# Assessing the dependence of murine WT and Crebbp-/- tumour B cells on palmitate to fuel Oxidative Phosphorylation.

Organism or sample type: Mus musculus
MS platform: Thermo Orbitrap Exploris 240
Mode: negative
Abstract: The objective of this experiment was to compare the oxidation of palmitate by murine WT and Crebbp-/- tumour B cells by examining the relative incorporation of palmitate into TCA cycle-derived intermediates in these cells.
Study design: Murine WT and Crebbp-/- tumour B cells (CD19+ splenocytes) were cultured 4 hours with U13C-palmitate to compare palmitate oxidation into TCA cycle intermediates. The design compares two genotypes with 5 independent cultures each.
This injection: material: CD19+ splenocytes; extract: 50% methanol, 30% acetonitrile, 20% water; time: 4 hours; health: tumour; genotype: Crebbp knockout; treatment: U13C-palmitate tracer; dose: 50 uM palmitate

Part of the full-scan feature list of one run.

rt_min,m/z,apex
2.62,125.061,1.2e5
2.62,180.103,1.1e5
2.62,215.129,1.1e5
2.62,111.045,1.1e5
2.62,127.040,1.0e5
2.62,201.113,1.0e5
2.62,83.014,1.0e5
2.62,99.009,9.9e4
2.62,168.030,9.6e4
2.62,310.130,9.5e4
2.62,270.098,9.4e4
2.62,309.280,9.3e4
2.62,147.093,8.9e4
2.62,97.030,8.1e4
2.62,82.043,7.3e4
2.62,229.072,7.2e4
2.64,205.064,3.7e5
2.64,137.036,3.4e5
2.64,469.246,3.1e5
2.64,491.285,3.0e5
2.64,470.254,2.8e5
2.64,494.254,2.2e5
2.64,605.258,2.1e5
2.64,76.012,1.5e5
2.64,156.067,1.5e5
2.64,600.242,1.5e5
2.64,195.103,6.5e4
2.64,164.035,5.2e4
2.64,92.026,5.0e4
2.64,116.035,3.9e4
2.64,124.040,3.6e4
2.67,372.126,2.1e5
2.67,245.057,5.2e4
2.67,267.065,5.1e4
2.68,357.047,1.5e5
2.68,106.041,1.1e5
2.68,108.020,4.9e4
2.68,420.170,3.9e4
2.68,206.163,3.8e4
2.70,254.698,1.8e5
